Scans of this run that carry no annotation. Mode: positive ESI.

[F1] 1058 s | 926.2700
strong (>30%): 805.608 891.159
medium (5-30%): 355.135 356.190 357.069 371.104 372.207 373.095 429.091 430.122 431.091 804.606 806.662 890.247

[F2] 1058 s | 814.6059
strong (>30%): 184.074
medium (5-30%): 185.080 341.304 342.308 343.311 502.331 503.327 629.544 630.521 631.532 814.601
weak (<5%): 95.085 104.107 524.312

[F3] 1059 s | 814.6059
strong (>30%): 629.608 756.645
medium (5-30%): 627.600 628.598 673.655
weak (<5%): 502.377 544.274 674.597 754.573 755.556 782.677 795.832 796.700 797.586

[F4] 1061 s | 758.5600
strong (>30%): 184.066
medium (5-30%): 185.020 186.058

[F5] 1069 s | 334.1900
strong (>30%): 97.127 157.145 171.049 215.241 316.238 317.139
medium (5-30%): 113.124 115.061 123.114 131.107 167.098 169.120 187.083 274.255

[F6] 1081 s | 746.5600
strong (>30%): 184.053
medium (5-30%): 185.051 186.065 622.598 729.659
weak (<5%): 362.361 385.285 621.642 728.882

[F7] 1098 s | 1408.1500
strong (>30%): 703.772 704.696 886.794 887.769
medium (5-30%): 705.664 888.736
weak (<5%): 685.671 686.693 717.736 718.734

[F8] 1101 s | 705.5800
strong (>30%): 184.058
medium (5-30%): 185.075 186.069 686.706 687.640

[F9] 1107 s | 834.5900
strong (>30%): 184.051
medium (5-30%): 185.054 186.069
weak (<5%): 775.657

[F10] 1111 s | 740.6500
strong (>30%): 184.032
medium (5-30%): 185.053 186.029 599.569 710.874 722.713 740.654
weak (<5%): 721.583

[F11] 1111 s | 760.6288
strong (>30%): 577.564 701.557
medium (5-30%): 146.982
weak (<5%): 537.571 555.583 578.568 702.563 760.630

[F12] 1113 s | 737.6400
strong (>30%): 184.044
medium (5-30%): 719.660

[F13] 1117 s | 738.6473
strong (>30%): 184.080
medium (5-30%): 185.025 721.757
weak (<5%): 720.704

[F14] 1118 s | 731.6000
strong (>30%): 184.074
medium (5-30%): 185.077 186.078
weak (<5%): 125.000 237.080

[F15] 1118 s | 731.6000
strong (>30%): 184.034 185.049
medium (5-30%): 186.041 682.140 713.615
weak (<5%): 237.082

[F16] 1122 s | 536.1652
strong (>30%): 149.045 281.052 299.062 415.037
medium (5-30%): 147.066 167.056 221.085 223.064 225.043 239.095 326.966 341.018 344.977 359.029

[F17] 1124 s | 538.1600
strong (>30%): 149.045 281.051 282.052 283.049 299.062 300.062 301.059 417.035
medium (5-30%): 147.066 151.042 221.085 343.016 346.974 361.026

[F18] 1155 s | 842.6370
strong (>30%): 184.073 659.503
medium (5-30%): 94.104 121.907 146.982 165.120 293.787 605.892 637.521 652.675 655.885 684.143 762.980 783.488

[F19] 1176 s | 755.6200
strong (>30%): 184.074
medium (5-30%): 185.023 186.037 631.576

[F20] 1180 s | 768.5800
strong (>30%): 184.031
medium (5-30%): 185.016 527.338
weak (<5%): 186.011 526.340

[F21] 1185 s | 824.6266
strong (>30%): 184.073
medium (5-30%): 162.956 185.077 186.078 283.263 641.576 765.467
weak (<5%): 125.000 148.175 164.953 215.129 379.446 554.974

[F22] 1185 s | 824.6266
strong (>30%): 765.646
medium (5-30%): 184.102 544.426 641.642 764.707 766.716
weak (<5%): 185.116 551.632 788.640 807.007 807.833

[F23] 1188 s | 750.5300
strong (>30%): 364.306 365.272 366.226 386.295 732.593
medium (5-30%): 385.277 387.293 388.284 731.633
weak (<5%): 363.364 414.303 609.590 707.617

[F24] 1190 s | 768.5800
strong (>30%): 184.041
medium (5-30%): 185.015 527.367
weak (<5%): 186.078 526.340 587.747 627.570 709.533

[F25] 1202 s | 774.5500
strong (>30%): 184.053 390.283
medium (5-30%): 185.059 385.263 756.583
weak (<5%): 186.031 633.550 730.657

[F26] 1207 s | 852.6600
strong (>30%): 735.771 792.450 793.551 794.787
medium (5-30%): 464.398 490.473 579.771 669.685 720.563 816.746 817.702 833.721 834.861 835.791

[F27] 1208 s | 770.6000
strong (>30%): 184.012
medium (5-30%): 185.026 186.046 770.609
weak (<5%): 503.359 646.639

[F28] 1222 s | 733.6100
strong (>30%): 184.096
medium (5-30%): 185.069 186.097 715.738
weak (<5%): 587.629 609.704

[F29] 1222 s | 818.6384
strong (>30%): 760.699
medium (5-30%): 184.151 478.419 675.881 690.131 759.623 801.764 818.644
weak (<5%): 504.433 507.386 551.531 676.674 758.683 800.898

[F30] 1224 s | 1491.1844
strong (>30%): 731.631 760.648 943.699
medium (5-30%): 774.679
weak (<5%): 745.666

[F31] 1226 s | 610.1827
strong (>30%): 221.085 285.010 355.071
medium (5-30%): 147.066 149.045 239.095 267.000 281.052 299.062 344.977 400.986 415.038 418.996
weak (<5%): 326.967

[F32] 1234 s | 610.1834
strong (>30%): 355.071
medium (5-30%): 149.045 221.085 239.095 267.000 281.052 285.010 299.062 400.986 415.038
weak (<5%): 147.066 225.043 344.978 418.996

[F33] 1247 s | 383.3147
strong (>30%): 95.085 109.101 127.112 155.143 183.175
medium (5-30%): 97.101 123.117 137.133 165.164
weak (<5%): 365.321

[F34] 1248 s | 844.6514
strong (>30%): 785.600 786.672 844.653
medium (5-30%): 184.081 506.462 526.236 527.420 659.691 688.190 701.374 702.213 784.617 814.699 826.825

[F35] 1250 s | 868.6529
strong (>30%): 502.330 506.361 808.575
medium (5-30%): 139.173 146.983 184.074 266.063 530.349 584.322 588.357 603.536 749.501
weak (<5%): 146.157 727.043

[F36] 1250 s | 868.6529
strong (>30%): 502.382 808.647 809.665 810.703
medium (5-30%): 506.489 584.433 603.656
weak (<5%): 266.164 503.022 588.448 683.773 832.805 850.576 851.633

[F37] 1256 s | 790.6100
strong (>30%): 184.074 185.077 186.078
medium (5-30%): 187.081
weak (<5%): 125.000

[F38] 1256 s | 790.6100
strong (>30%): 184.055 185.059 186.049
medium (5-30%): 187.063

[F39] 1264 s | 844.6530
strong (>30%): 786.732
medium (5-30%): 184.064 785.710
weak (<5%): 502.538 550.444 659.800 784.617 809.591 826.860

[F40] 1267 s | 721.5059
strong (>30%): 184.072 597.613 703.589 711.509
medium (5-30%): 185.118 255.269 269.216 280.243 283.339 575.661 591.471 661.731 663.607 704.827

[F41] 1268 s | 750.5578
strong (>30%): 184.074
medium (5-30%): 146.982 185.077 186.078 604.542 626.519
weak (<5%): 125.000

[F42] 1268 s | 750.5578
strong (>30%): 184.038 625.571 626.563
medium (5-30%): 185.036 364.338 390.289 663.500 706.546 707.646 732.551
weak (<5%): 186.163 392.330 609.685 651.636

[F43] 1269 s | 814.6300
strong (>30%): 184.084
medium (5-30%): 185.020 814.636
weak (<5%): 755.599

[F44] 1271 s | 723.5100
strong (>30%): 598.650 599.597 625.617 663.516 664.532 705.635 706.490
medium (5-30%): 184.052 185.048 186.203 593.422 608.255 704.574 714.649

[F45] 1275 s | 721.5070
strong (>30%): 184.074
medium (5-30%): 185.077 186.078
weak (<5%): 283.264

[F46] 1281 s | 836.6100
strong (>30%): 184.109 776.751 777.651
medium (5-30%): 652.682 653.678 775.852

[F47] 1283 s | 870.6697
strong (>30%): 811.662 812.661
medium (5-30%): 184.015 528.390 810.472
weak (<5%): 550.326 687.538 728.814 729.750 813.371 834.746 838.789 852.905

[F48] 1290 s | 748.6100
strong (>30%): 184.050
medium (5-30%): 185.032
weak (<5%): 186.051

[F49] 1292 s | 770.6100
strong (>30%): 184.086 710.614 711.536
medium (5-30%): 629.607 709.826
weak (<5%): 504.356

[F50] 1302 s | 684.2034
strong (>30%): 221.085 225.043 341.019 355.071 359.029 429.089
medium (5-30%): 149.045 207.033 239.095 267.000 281.052 285.010 299.062 400.986

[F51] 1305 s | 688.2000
strong (>30%): 149.045 221.085 341.018 342.019 343.016 344.017 345.015 357.069 358.068 359.033 361.027 362.028 363.024 431.088

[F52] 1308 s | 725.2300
strong (>30%): 681.562 682.537
medium (5-30%): 412.279
weak (<5%): 164.019 386.239 561.586 583.541 601.581 707.601

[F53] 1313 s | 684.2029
strong (>30%): 149.045 221.085 225.043 341.018 355.071 359.029 429.089
medium (5-30%): 207.033 239.095 266.999 281.052 285.010 299.062 400.985

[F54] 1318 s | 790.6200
strong (>30%): 184.059
medium (5-30%): 185.002 747.492
weak (<5%): 186.034

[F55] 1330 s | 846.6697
strong (>30%): 787.702 788.763
medium (5-30%): 661.845 816.705
weak (<5%): 504.414 532.390 663.779 704.634 705.847 781.834 786.768 828.791 829.854 833.814

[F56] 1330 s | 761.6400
strong (>30%): 184.078
medium (5-30%): 185.053 186.028 743.682
weak (<5%): 742.850 744.659

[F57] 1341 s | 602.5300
strong (>30%): 383.372 384.379 385.348 412.429 413.411 441.426
medium (5-30%): 356.344 357.327 411.383 439.459 440.432 584.622
weak (<5%): 355.323

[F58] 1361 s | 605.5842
strong (>30%): 299.263 346.365 570.626 588.619
medium (5-30%): 569.812 587.748
weak (<5%): 300.360 586.549

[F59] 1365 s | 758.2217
strong (>30%): 149.045 221.085 225.044 281.052 299.062 341.019 355.071 359.029 415.038
medium (5-30%): 147.066 239.095 285.010 344.977 429.090

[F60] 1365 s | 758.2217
strong (>30%): 281.050 429.112 503.121
medium (5-30%): 299.058 341.034 355.081 415.072
weak (<5%): 221.098 265.038 359.066 502.086 741.097

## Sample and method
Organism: Homo sapiens
MS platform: LTQ Velos ETD
Study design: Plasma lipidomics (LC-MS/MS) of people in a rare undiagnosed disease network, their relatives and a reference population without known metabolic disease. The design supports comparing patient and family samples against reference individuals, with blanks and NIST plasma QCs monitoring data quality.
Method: LC-MS/MS lipidomics positive mode
Clinical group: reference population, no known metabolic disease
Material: blood plasma
Data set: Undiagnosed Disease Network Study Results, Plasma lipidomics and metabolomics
